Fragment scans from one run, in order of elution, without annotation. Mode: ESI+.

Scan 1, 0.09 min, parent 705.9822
602.0262   13 / 622.0370   5 / 644.0117   100 / 645.0098   13 / 705.9828   26

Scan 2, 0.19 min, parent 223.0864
68.9831   9 / 84.9598   100 / 86.9923   23 / 102.9695   13 / 105.0031   9
110.9585   11 / 120.9826   9 / 138.9928   11 / 156.9981   8 / 164.9702   27
174.9681   14 / 182.9792   27 / 192.9849   11 / 200.9921   8

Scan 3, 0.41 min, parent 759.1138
121.0643   35 / 138.0905   19 / 622.0296   100 / 623.0348   17

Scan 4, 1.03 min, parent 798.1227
142.0661   6 / 148.0739   6 / 160.0754   84 / 161.0774   6 / 177.1027   100
178.1063   17 / 291.0697   5 / 622.0404   7 / 680.3753   5

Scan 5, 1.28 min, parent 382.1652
84.9591   10 / 138.0237   9 / 156.0326   9 / 174.0436   6 / 184.0278   95
185.0313   7 / 202.0381   100 / 203.0419   6 / 220.0491   35 / 283.0967   15

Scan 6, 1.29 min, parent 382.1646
84.9592   5 / 138.0225   6 / 156.0343   6 / 174.0446   5 / 184.0277   100
185.0296   7 / 202.0381   97 / 203.0406   6 / 220.0488   38 / 283.0943   20

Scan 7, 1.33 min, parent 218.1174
84.9609   5 / 100.0728   7 / 119.0486   8 / 122.0576   100 / 128.0555   17
137.0601   83 / 138.0226   28 / 146.0648   31 / 153.9975   5 / 156.0084   9
156.0333   31 / 174.0433   21 / 190.0205   5 / 192.0571   8

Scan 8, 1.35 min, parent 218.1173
84.9607   10 / 100.0750   8 / 119.0497   11 / 122.0576   100 / 128.0549   18
137.0596   67 / 138.0226   19 / 146.0642   31 / 153.9961   5 / 156.0116   13
156.0323   30 / 174.0454   15 / 190.0139   6 / 192.0550   6

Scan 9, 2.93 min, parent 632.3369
173.1278   7 / 175.1186   15 / 212.1019   5 / 240.1092   4 / 258.1071   3
259.0965   3 / 271.1759   10 / 309.1198   4 / 327.1309   4 / 358.2168   5
503.2888   7 / 614.3310   6 / 615.3331   4 / 632.3351   100

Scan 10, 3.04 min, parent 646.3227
147.0776   11 / 157.0988   11 / 173.1298   14 / 184.1081   9 / 201.1252   15
212.1030   46 / 244.0900   17 / 261.1208   33 / 288.1553   10 / 341.1470   22
358.1709   100 / 359.1752   13 / 445.2014   27 / 446.2051   12

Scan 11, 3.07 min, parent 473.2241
116.0705   18 / 166.0496   5 / 195.0761   100 / 196.0797   11 / 213.0874   6
223.0712   85 / 224.0740   11 / 294.1449   6

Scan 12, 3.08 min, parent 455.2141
116.0706   9 / 129.1036   7 / 156.0671   5 / 161.0661   5 / 173.0926   5
187.1075   5 / 195.0768   69 / 196.0765   5 / 213.0862   8 / 223.0710   100
224.0721   13 / 237.1230   6 / 245.1163   6 / 322.1343   4

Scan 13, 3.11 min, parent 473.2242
84.0816   5 / 116.0703   15 / 129.1019   5 / 195.0756   62 / 196.0817   6
223.0708   100 / 224.0730   14 / 232.1464   4 / 294.1432   9 / 322.1389   5

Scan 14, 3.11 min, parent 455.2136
116.0704   12 / 195.0759   73 / 196.0787   8 / 223.0708   100 / 224.0743   13
294.1436   8 / 322.1391   5

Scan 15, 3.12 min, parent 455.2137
116.0705   16 / 195.0760   86 / 196.0783   10 / 223.0709   100 / 224.0741   12
294.1441   8 / 322.1390   6

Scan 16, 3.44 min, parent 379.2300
172.0864   19 / 198.0659   7 / 200.0800   7 / 216.0768   11 / 243.0868   100
244.0899   17 / 377.1440   28

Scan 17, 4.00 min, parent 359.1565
146.0948   11 / 166.0853   11 / 180.1022   10 / 192.1006   7 / 204.0630   20
206.0424   9 / 206.1168   100 / 207.1208   14 / 217.1338   8 / 218.1169   16
219.1201   5 / 235.1432   32 / 236.1465   9 / 359.1570   28

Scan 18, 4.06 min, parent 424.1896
124.0753   12 / 180.1014   100 / 181.1041   14 / 303.1701   12

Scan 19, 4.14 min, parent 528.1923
196.9421   6 / 214.9528   6 / 427.1465   5 / 469.1583   4 / 485.1498   6
487.1677   45 / 488.1701   11 / 503.1635   11 / 505.1762   100 / 506.1800   23
507.1755   6 / 523.1890   4

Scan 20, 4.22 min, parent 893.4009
271.2055   13 / 313.2159   11 / 331.2263   100 / 332.2294   24 / 349.2368   41
350.2405   10

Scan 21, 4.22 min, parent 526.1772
369.1746   7 / 387.1841   12 / 405.1946   11 / 423.2061   4 / 467.1402   5
485.1509   62 / 486.1551   15 / 487.1500   4 / 503.1614   100 / 504.1649   26
505.1620   10 / 521.1730   5

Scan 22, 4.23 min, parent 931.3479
331.2281   6 / 371.2192   16 / 372.2207   5 / 485.1518   35 / 486.1572   10
503.1615   86 / 504.1685   20 / 505.1637   7 / 833.3805   100 / 834.3825   52
835.3864   18 / 836.3817   4

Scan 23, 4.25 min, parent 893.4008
253.1939   5 / 271.2047   15 / 295.2034   4 / 313.2148   15 / 331.2260   100
332.2289   25 / 333.2341   5 / 349.2359   43 / 350.2388   8 / 637.3205   9
890.5049   4

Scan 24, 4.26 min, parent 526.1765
120.0809   5 / 369.1717   6 / 387.1845   13 / 405.1942   11 / 423.2026   8
467.1395   6 / 485.1513   65 / 486.1508   19 / 487.1477   8 / 503.1611   100
504.1640   23 / 505.1647   10

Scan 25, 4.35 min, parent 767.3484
501.1895   5 / 519.1970   100 / 520.2010   26 / 521.2026   5 / 642.2655   10
643.2703   9 / 767.3461   65

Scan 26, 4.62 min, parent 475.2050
142.9389   9 / 159.0914   7 / 180.1025   19 / 206.0816   6 / 241.1321   7
269.1294   9 / 273.1600   12 / 283.1447   11 / 285.1601   17 / 301.1540   100
302.1585   20 / 303.1671   11 / 329.1496   68 / 330.1542   27

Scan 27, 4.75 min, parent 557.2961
124.0748   7 / 162.0911   31 / 180.1022   8 / 206.0807   100 / 207.0840   10
223.1071   67 / 224.1086   10 / 273.1240   11 / 291.1330   33 / 292.1346   7
293.1464   7 / 398.2079   7 / 414.2004   10 / 416.2182   10

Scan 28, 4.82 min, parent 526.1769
162.0906   40 / 173.1304   11 / 180.1008   14 / 206.0809   100 / 301.1540   35
329.1489   18 / 405.1949   19 / 429.2569   13 / 445.2246   15 / 463.2383   11
467.1406   40 / 481.2451   19 / 485.1552   30 / 503.1595   12

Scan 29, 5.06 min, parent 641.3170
124.0760   15 / 180.1006   98 / 206.0810   24 / 208.0959   21 / 280.1176   24
303.1687   51 / 308.1121   100 / 309.1146   17 / 373.1194   15 / 393.1643   24
398.2055   65 / 399.2115   18 / 514.2067   13 / 516.2305   28

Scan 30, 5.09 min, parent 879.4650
355.2622   3 / 373.2764   6 / 464.2239   3 / 506.2289   3 / 507.2393   3
508.2409   6 / 588.2920   3 / 631.3118   58 / 632.3145   32 / 633.3174   8
755.3865   5 / 756.3899   3 / 877.4532   4 / 879.4658   100

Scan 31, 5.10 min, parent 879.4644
355.2650   11 / 373.2710   9 / 507.2321   4 / 508.2383   4 / 549.3316   4
631.3102   90 / 632.3227   25 / 633.3138   6 / 877.4330   4 / 879.4648   100

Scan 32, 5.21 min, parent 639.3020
148.0765   17 / 166.0847   13 / 180.1026   9 / 206.0790   17 / 209.1268   16
223.1072   58 / 301.1541   46 / 331.1655   11 / 371.1593   13 / 413.1729   17
429.1628   11 / 431.1798   100 / 432.1842   28 / 639.2980   9

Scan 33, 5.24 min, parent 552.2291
393.2103   14 / 395.2257   85 / 396.2288   29 / 411.2189   18 / 413.2352   100
414.2394   34 / 431.2469   34 / 432.2523   9 / 493.1921   93 / 494.1945   28
495.1931   10 / 511.2014   60 / 512.2064   14 / 549.3367   8

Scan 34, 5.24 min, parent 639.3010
148.0757   14 / 180.1007   19 / 206.0820   12 / 209.1261   20 / 223.1069   36
301.1538   87 / 302.1579   18 / 329.1491   14 / 413.1739   23 / 429.1663   37
431.1811   100 / 432.1847   25 / 516.2283   23 / 639.2974   12

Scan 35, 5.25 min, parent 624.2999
477.9886   5 / 498.2049   5 / 540.0046   11 / 622.0275   100

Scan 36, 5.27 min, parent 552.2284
393.2109   26 / 395.2266   100 / 396.2258   16 / 411.2214   42 / 413.2372   88
414.2398   30 / 429.2257   16 / 431.2477   42 / 493.1918   76 / 494.1922   26
509.1830   16 / 511.2006   53 / 549.3416   36 / 550.3394   14

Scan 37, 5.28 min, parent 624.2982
468.2109   5 / 540.0045   11 / 558.0164   4 / 622.0276   100

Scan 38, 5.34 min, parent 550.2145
411.2212   45 / 412.2222   12 / 429.2320   38 / 430.2323   11 / 447.2413   79
448.2438   20 / 509.1873   49 / 510.1917   18 / 527.1973   100 / 528.2017   28
529.1990   11 / 545.2104   27 / 546.2078   6 / 547.3247   9

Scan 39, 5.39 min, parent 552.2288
166.0855   36 / 395.2260   93 / 413.2354   100 / 414.2394   22 / 429.2302   19
431.2445   47 / 447.2420   30 / 493.1924   63 / 509.1849   28 / 511.2036   80
527.1977   35 / 529.2100   65 / 530.2144   22 / 549.3365   26

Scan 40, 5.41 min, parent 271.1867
81.0695   5 / 105.0678   8 / 133.1003   6 / 145.1009   6 / 175.1518   5
195.1360   11 / 196.1390   6 / 215.1105   5 / 271.1863   100

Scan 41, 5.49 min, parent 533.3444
180.0979   2 / 301.1590   3 / 331.1884   2 / 332.1088   2 / 342.1440   2
429.2256   2 / 447.2420   4 / 448.2361   2 / 451.2364   3 / 465.2499   2
483.2650   4 / 517.3572   3 / 531.3290   22 / 533.3447   100

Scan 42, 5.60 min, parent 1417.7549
339.2677   5 / 357.2786   100 / 358.2822   24 / 375.2889   22 / 376.2924   6
767.5811   7 / 847.5367   4 / 865.5477   5

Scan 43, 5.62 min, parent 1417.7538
339.2685   5 / 357.2787   100 / 358.2819   26 / 375.2892   22 / 376.2925   6
767.5818   7 / 847.5375   4 / 865.5479   5

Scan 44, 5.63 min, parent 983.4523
357.2791   8 / 397.2715   30 / 398.2736   6 / 511.2039   18 / 512.2079   6
529.2134   42 / 530.2184   10 / 547.2244   11 / 787.5178   12 / 788.5240   8
885.4857   100 / 886.4901   59 / 887.4916   20 / 888.4923   6

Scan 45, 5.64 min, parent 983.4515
357.2796   8 / 397.2708   38 / 398.2755   9 / 511.2040   22 / 512.2062   5
517.2228   5 / 529.2145   43 / 530.2184   11 / 547.2248   12 / 787.5179   14
788.5190   9 / 885.4854   100 / 886.4875   53 / 887.4908   15

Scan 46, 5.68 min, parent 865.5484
339.2686   10 / 357.2782   100 / 358.2807   27 / 375.2891   4

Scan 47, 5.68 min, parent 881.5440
309.2571   6 / 337.2518   10 / 339.2677   5 / 355.2627   100 / 356.2658   28
357.2771   51 / 358.2825   15 / 373.2729   68 / 374.2759   15 / 391.2842   10
397.2737   8 / 409.2961   5

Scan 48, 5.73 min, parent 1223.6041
508.2120   9 / 631.2795   100 / 632.2830   36 / 633.2853   8 / 1223.6045   47

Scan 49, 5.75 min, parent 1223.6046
508.2117   8 / 631.2801   100 / 632.2830   37 / 633.2833   8 / 1223.6045   47

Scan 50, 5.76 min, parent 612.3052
146.0564   6 / 180.1011   32 / 202.0832   54 / 281.1625   4 / 303.1695   17
313.1516   100 / 314.1546   12 / 325.1515   47 / 326.1549   7 / 329.1170   7
347.1273   10 / 365.1389   7 / 490.2288   8

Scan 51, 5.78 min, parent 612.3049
146.0565   6 / 180.1019   15 / 202.0835   53 / 281.1618   5 / 303.1708   7
313.1514   100 / 314.1541   12 / 325.1522   45 / 326.1560   5 / 329.1174   4
347.1270   5 / 490.2303   7

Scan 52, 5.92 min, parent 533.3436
140.0678   15 / 395.2226   8 / 411.1954   8 / 412.1877   9 / 413.1923   5
413.2344   28 / 414.2332   5 / 429.2050   8 / 431.2473   25 / 432.2487   7
449.2544   13 / 513.3308   6 / 531.3273   49 / 533.3436   100

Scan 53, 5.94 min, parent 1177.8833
339.2675   5 / 357.2781   100 / 358.2816   26 / 375.2889   27 / 376.2921   7

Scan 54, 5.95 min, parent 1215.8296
431.2476   5 / 805.5277   9 / 806.5306   4 / 823.5387   100 / 824.5421   52
825.5436   15 / 841.5489   21 / 842.5517   10 / 1215.8312   9

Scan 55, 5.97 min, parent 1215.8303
805.5293   4 / 823.5386   100 / 824.5422   53 / 825.5447   15

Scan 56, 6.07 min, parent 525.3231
149.0956   8 / 165.0902   90 / 166.0930   9 / 245.0470   100 / 246.0513   14
247.0448   6

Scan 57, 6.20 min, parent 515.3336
95.0867   2 / 135.1169   1 / 177.1261   2 / 413.2376   2 / 413.2986   2
414.3076   2 / 415.2508   2 / 415.3230   2 / 429.2312   3 / 433.2619   2
447.2435   2 / 513.2199   2 / 513.3456   4 / 515.3334   100

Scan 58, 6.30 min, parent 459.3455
161.1299   5 / 165.0913   14 / 205.1229   11 / 357.2811   15 / 413.2404   5
415.2804   100 / 416.2839   40 / 417.2824   9 / 431.2462   13 / 432.2466   6
433.2920   11 / 434.2999   5 / 445.3232   5 / 449.2567   12

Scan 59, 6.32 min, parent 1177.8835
339.2675   12 / 357.2783   100 / 358.2814   51 / 359.2843   6 / 375.2884   34
376.2917   9 / 767.5801   6 / 785.5908   26 / 786.5941   15 / 787.5978   4

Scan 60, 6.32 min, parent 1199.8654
415.2812   100 / 416.2848   26 / 417.2876   4 / 433.2918   12 / 807.5727   18
808.5762   10

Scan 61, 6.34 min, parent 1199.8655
413.2656   4 / 415.2816   100 / 416.2850   26 / 417.2884   4 / 433.2921   12
807.5732   16 / 808.5767   9

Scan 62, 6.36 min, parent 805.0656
357.2784   25 / 358.2825   7 / 413.2658   41 / 414.2696   12 / 415.2815   100
416.2851   21 / 433.2921   12

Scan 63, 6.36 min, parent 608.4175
215.1799   4 / 247.1680   4 / 339.2683   6 / 357.2784   100 / 358.2819   26
413.2363   8 / 429.2303   15 / 431.2461   32 / 432.2496   9 / 447.2412   20
448.2455   6 / 449.2579   30 / 450.2599   9 / 467.2680   12

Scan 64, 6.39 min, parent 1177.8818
339.2681   6 / 357.2781   100 / 358.2819   26 / 373.2736   4 / 375.2885   15
376.2921   5 / 785.5906   8 / 786.5929   5

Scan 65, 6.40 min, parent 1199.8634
413.2651   44 / 414.2688   11 / 415.2811   100 / 416.2849   28 / 433.2906   12
807.5731   17 / 808.5765   9

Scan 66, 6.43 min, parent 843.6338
357.2775   14 / 397.3093   100 / 398.3124   31 / 399.3181   4 / 415.3192   60
416.3235   19 / 417.3248   4

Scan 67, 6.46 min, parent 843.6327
357.2781   19 / 358.2802   4 / 397.3087   100 / 398.3135   28 / 413.3065   9
415.3202   71 / 416.3221   15

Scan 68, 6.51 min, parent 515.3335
413.2265   11 / 415.2820   13 / 416.2859   10 / 431.2162   11 / 431.2484   31
447.2415   11 / 449.2521   49 / 453.2602   25 / 471.2738   21 / 475.3325   13
489.2868   16 / 513.3113   21 / 513.3525   14 / 515.3324   100

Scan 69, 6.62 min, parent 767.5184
588.4043   44 / 589.4105   11 / 590.4115   6 / 606.4155   100 / 607.4155   48
608.4290   31 / 609.4324   9 / 624.4213   30 / 625.4316   15 / 626.4335   10
627.4276   6 / 713.4841   8 / 731.4979   7 / 732.4951   11

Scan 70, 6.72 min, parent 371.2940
142.0042   12 / 264.9889   8 / 291.9947   14 / 293.0011   5 / 293.9913   6
327.9715   100 / 328.9745   10 / 329.9683   58 / 330.9721   10 / 331.9653   6

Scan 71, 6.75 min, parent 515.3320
193.0836   5 / 491.3015   7 / 513.3055   6 / 513.3496   6 / 515.3326   100

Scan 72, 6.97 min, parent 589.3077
180.1009   48 / 181.1038   11 / 271.1454   5 / 299.1385   100 / 300.1418   17
301.1545   13 / 303.1696   21 / 464.2167   15 / 485.3588   7 / 489.3326   5
492.3221   5 / 507.3419   7 / 589.3124   44

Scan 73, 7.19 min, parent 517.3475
80.9468   4 / 455.2789   6 / 457.3261   6 / 473.2935   34 / 474.2973   5
475.3000   3 / 479.3085   11 / 491.3027   31 / 492.3028   6 / 499.3376   3
509.3172   4 / 515.3237   6 / 515.3718   7 / 517.3492   100

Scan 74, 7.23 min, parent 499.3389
179.0728   1 / 397.2416   5 / 398.2425   1 / 415.2505   13 / 416.2578   3
417.2494   1 / 433.2617   11 / 434.2640   2 / 451.2726   14 / 452.2719   2
453.2755   1 / 497.3515   2 / 499.3387   100

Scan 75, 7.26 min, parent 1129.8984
323.2724   4 / 341.2837   14 / 359.2937   100 / 360.2975   25

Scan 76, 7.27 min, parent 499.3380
397.2392   32 / 415.2513   54 / 416.2575   6 / 433.2609   70 / 434.2608   12
451.2728   78 / 452.2807   9 / 453.2773   4 / 469.2838   4 / 496.3553   3
497.3600   29 / 499.3374   100

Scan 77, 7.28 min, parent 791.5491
397.2383   20 / 401.3434   5 / 415.2514   47 / 416.2536   23 / 421.2777   5
433.2628   65 / 434.2567   8 / 437.2560   5 / 451.2731   100 / 452.2792   29
791.5427   27

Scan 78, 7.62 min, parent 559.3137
158.9609   5 / 357.2313   5 / 369.2487   5 / 499.3115   5 / 501.3563   100
502.3612   27 / 503.3621   7 / 517.3147   6 / 521.3524   19 / 535.3227   5
557.2957   6

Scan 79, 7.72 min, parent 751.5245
590.4196   100 / 591.4244   52 / 592.4337   21 / 593.4453   6 / 608.4313   29
609.4347   9 / 610.4424   6 / 626.4393   6 / 715.5057   5

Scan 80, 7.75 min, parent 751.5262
590.3435   4 / 590.4199   100 / 591.4233   36 / 592.4250   12 / 608.4297   28
609.4316   16 / 610.4370   8 / 626.4399   6 / 715.5018   6 / 716.5013   4

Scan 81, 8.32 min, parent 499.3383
481.3187   4 / 497.3239   4 / 499.3385   100

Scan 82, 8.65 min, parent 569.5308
83.0849   5 / 109.1000   4 / 129.0660   4 / 131.0898   4 / 197.0745   4
295.2800   4 / 313.2913   5 / 317.2483   7 / 318.2505   7 / 331.3044   4
551.5254   12 / 552.5263   9 / 566.6217   8 / 569.5314   100

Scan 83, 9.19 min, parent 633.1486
223.0616   4 / 225.0616   4 / 227.0425   3 / 283.2650   3 / 287.0047   4
299.0630   4 / 301.0585   3 / 355.0661   5 / 357.0661   12 / 361.0217   3
373.0916   4 / 374.0905   3 / 431.0764   3 / 633.1491   100

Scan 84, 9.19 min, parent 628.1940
73.0461   13 / 223.0625   42 / 225.0413   24 / 281.0482   13 / 285.0103   30
286.0111   10 / 299.0608   51 / 300.0608   9 / 355.0681   100 / 356.0673   41
357.0654   14 / 359.0297   23 / 360.0265   10 / 371.0999   24

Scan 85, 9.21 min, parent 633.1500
181.0820   4 / 184.8860   4 / 223.0632   7 / 225.0582   5 / 227.0416   4
281.0461   4 / 283.0369   4 / 287.0047   3 / 355.0707   5 / 356.0654   4
357.0627   11 / 373.0963   4 / 631.4448   3 / 633.1500   100

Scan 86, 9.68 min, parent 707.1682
223.0628   3 / 225.0582   2 / 281.0488   2 / 284.8130   2 / 285.0135   3
301.0655   2 / 343.0139   2 / 355.0680   6 / 356.0699   5 / 357.0696   7
358.0727   2 / 359.0529   1 / 361.0270   3 / 707.1677   100

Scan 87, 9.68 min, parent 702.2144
223.0623   33 / 225.0388   16 / 281.0501   28 / 285.0077   30 / 299.0597   34
300.0624   23 / 301.0562   14 / 341.0139   18 / 355.0668   100 / 356.0745   45
357.0714   15 / 359.0286   44 / 371.0988   20 / 429.0877   21

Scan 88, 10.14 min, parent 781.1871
73.0475   4 / 223.0638   8 / 285.0107   5 / 299.0608   8 / 301.0603   7
343.0172   5 / 355.0694   14 / 356.0721   10 / 357.0680   17 / 358.0650   4
360.0295   7 / 361.0281   8 / 429.0881   5 / 781.1866   100

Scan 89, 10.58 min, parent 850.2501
223.0639   23 / 281.0537   12 / 285.0088   16 / 299.0619   30 / 300.0624   11
341.0210   10 / 355.0696   100 / 356.0688   25 / 357.0696   17 / 359.0296   32
371.1005   35 / 372.1000   13 / 429.0876   22 / 430.0854   10

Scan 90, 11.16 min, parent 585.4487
123.0410   9 / 125.0228   5 / 211.0951   7 / 219.0962   5 / 239.0944   5
239.1242   5 / 253.1065   6 / 265.1018   5 / 267.1213   8 / 329.1585   8
370.1346   4 / 529.3802   7 / 582.3754   9 / 585.4482   100

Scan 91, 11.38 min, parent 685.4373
137.0571   7 / 177.0887   5 / 181.0859   12 / 193.0819   7 / 197.0784   6
209.0811   11 / 251.1252   7 / 281.1410   5 / 283.1150   5 / 682.4708   6
683.4252   6 / 683.6195   5 / 685.4344   100

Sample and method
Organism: Acinonyx jubatus
Instrument: maXis
Study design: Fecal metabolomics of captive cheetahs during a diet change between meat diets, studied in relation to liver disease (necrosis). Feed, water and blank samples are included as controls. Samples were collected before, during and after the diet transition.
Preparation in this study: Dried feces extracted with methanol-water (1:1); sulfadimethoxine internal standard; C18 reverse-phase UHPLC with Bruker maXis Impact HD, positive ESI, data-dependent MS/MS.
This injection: health: healthy; method: C18 positive ESI maXis; time: DAY 4; treatment: diet change to new meat diet; material: feces
Dataset: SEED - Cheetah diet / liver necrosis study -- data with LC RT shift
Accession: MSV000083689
